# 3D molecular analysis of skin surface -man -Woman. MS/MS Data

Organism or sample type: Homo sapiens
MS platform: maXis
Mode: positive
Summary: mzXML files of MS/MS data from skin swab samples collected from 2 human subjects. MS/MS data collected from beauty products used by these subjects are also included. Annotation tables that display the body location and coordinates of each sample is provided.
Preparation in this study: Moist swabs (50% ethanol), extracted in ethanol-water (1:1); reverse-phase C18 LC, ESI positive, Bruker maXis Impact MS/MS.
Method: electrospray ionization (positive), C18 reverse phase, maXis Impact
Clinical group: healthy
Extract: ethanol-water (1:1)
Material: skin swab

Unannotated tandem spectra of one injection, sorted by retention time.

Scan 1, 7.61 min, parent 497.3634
M/Z,intensity
135.0061,79
217.1080,69
259.1273,95
260.1471,88
364.7780,74
379.2253,78
381.2727,634
382.2777,110
421.2920,69
438.3063,78
439.3153,388
440.3234,105
464.9612,71
479.3872,102
481.5335,76
490.3030,78
494.3294,114
494.5603,86
495.2465,86
495.3337,121
495.3955,78
497.3602,1000

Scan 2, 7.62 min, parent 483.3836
M/Z,intensity
151.0341,61
191.1056,73
199.9517,85
206.1193,90
215.1652,59
230.1629,70
251.0887,162
281.0995,67
296.1198,73
300.3678,64
330.3936,72
345.2362,87
388.1248,64
414.8464,73
420.5080,59
456.8008,64
476.8894,70
480.2635,75
481.2594,62
481.3211,102
481.3643,402
483.3794,1000

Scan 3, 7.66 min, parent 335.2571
M/Z,intensity
118.9159,509
133.0984,836
161.1300,818
185.1119,509
197.0750,618
255.9435,618
265.1433,655
275.2315,618
293.1754,509
296.1989,637
303.7023,746
307.1874,691
315.2729,473
326.7756,836
332.3249,600
333.1308,836
333.2493,1000
333.3342,509

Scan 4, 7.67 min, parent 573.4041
M/Z,intensity
188.0996,565
251.1237,530
257.0814,588
259.1661,682
347.2511,1000
349.9152,671
370.9927,730
391.2760,741
427.2692,588
458.5427,577
471.2957,659
529.3237,717
529.6663,577
545.3303,706
545.5162,753
545.5812,753
546.1160,647
557.3067,753
557.5040,600
562.6519,741
563.8185,541
570.8293,565

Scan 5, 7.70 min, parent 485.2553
M/Z,intensity
106.0480,58
187.0965,43
195.1158,44
209.0442,45
308.2033,47
309.2768,43
348.2569,46
354.2133,35
361.2710,41
361.6645,55
381.2670,48
381.4069,43
396.2400,39
427.4050,35
449.2319,41
464.0609,51
471.1445,42
482.3583,61
482.5448,39
482.8363,37
483.3786,343
485.2509,1000

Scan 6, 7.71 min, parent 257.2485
M/Z,intensity
78.9459,158
101.0582,215
109.8733,85
123.1214,243
125.1302,333
128.9886,271
137.1327,350
150.1429,339
177.1626,175
219.2011,186
221.2270,260
222.2287,226
226.1531,215
240.1606,311
255.1608,56
255.1863,113
257.2483,1000

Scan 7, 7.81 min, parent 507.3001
M/Z,intensity
142.0489,93
158.9921,93
195.1015,110
235.1379,112
255.2684,97
263.1536,112
295.1751,89
301.2097,91
302.2087,91
325.2120,102
379.7910,116
413.2546,95
424.8242,91
427.3362,1000
428.3371,235
429.3375,152
436.6908,118
460.3505,99
489.3996,97
504.3072,102
504.3937,106
505.3497,290

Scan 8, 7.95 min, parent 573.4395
M/Z,intensity
107.0876,66
235.7951,88
242.2192,56
245.1955,53
301.2692,67
317.2441,56
360.3073,54
428.1544,52
431.2195,79
436.6669,71
461.2531,54
489.0839,68
493.3954,60
493.4219,52
517.5760,54
533.3463,86
540.8180,53
570.3019,59
570.4031,206
571.3644,54
571.7905,67
573.4316,1000

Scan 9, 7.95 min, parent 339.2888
M/Z,intensity
96.9084,92
135.0040,103
138.1344,76
182.9818,86
258.1996,19
270.9759,48
273.1259,78
283.1892,99
297.2858,86
300.1890,61
301.0654,76
301.0965,17
303.1998,84
321.2020,50
324.1621,50
336.1527,65
337.1130,145
337.1751,67
339.2875,1000

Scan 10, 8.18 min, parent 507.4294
M/Z,intensity
113.1327,341
133.0838,1000
177.1109,734
221.1382,370
239.1408,330
250.1879,306
272.1889,457
273.7049,318
283.1724,520
284.1819,324
289.1681,833
294.2099,376
313.3094,364
323.2351,318
333.1801,509
357.3335,445
377.2138,416
419.2198,353
421.2379,370
464.4074,353
468.2202,405
477.2589,462

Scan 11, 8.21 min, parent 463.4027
M/Z,intensity
107.0689,150
107.0853,177
111.1124,169
130.9783,196
133.0880,539
153.1645,185
177.1142,342
178.1173,342
238.9990,177
239.1478,450
261.1721,161
313.3145,146
342.2364,173
354.0256,185
357.3411,319
397.3297,315
401.9288,181
407.2167,158
427.3510,158
429.3693,169
461.3099,254
463.3981,1000

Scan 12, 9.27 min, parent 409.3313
M/Z,intensity
97.1346,550
135.0496,1000
135.0861,883
217.1258,617
227.0297,734
271.0688,600
273.1954,717
273.7682,550
292.7912,267
306.2599,700
325.1366,433
341.1869,684
356.4241,617
364.0175,383
376.3256,600
400.9458,600
406.8630,917
407.7983,433

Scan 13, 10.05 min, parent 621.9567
M/Z,intensity
142.1008,276
204.8407,255
233.1746,385
235.1782,469
236.1579,297
263.7055,245
264.1934,396
293.2174,448
294.9402,245
322.2390,521
347.2016,234
348.7906,297
351.2639,417
391.2352,240
395.8900,234
415.2589,260
569.2497,260
592.4293,234
604.8752,292
618.4449,448
619.9603,266
621.9571,1000

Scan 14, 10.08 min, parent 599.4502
M/Z,intensity
121.0213,628
213.2194,526
226.9478,692
228.2375,551
242.1814,987
271.2079,603
300.7230,667
301.2668,526
315.0039,705
329.2838,590
345.3025,692
380.7730,846
419.1132,718
430.9003,539
444.3557,603
528.8458,615
529.0106,718
532.3436,526
577.1459,603
592.9537,641
596.9196,590
599.4430,1000

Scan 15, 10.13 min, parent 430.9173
M/Z,intensity
139.0929,63
158.9614,405
161.0141,73
174.8448,93
226.9084,176
226.9519,1000
227.0428,40
228.9515,150
230.0368,116
243.9416,116
255.9790,163
294.9301,86
311.2896,100
311.3247,120
312.3052,100
362.9304,143
390.3640,156
424.4814,100
429.1727,140
429.2799,37
429.3155,116

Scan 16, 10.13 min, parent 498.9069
M/Z,intensity
158.9615,295
159.9653,241
165.0519,265
192.1751,343
226.7885,283
226.9512,1000
270.9697,175
294.9428,530
295.9392,193
328.8157,289
331.1656,193
362.9267,807
447.9051,187
456.1602,199
464.8339,187
478.3391,301
495.8904,337
496.3159,265
496.4091,374
497.3185,253
497.3462,193
497.3943,295

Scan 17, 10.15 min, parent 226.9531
M/Z,intensity
123.9716,1000
130.0675,458
158.9644,719
159.0862,302
159.9685,427
161.1183,323
167.1403,500
183.0878,333
197.1049,458
207.9879,438
214.0181,375
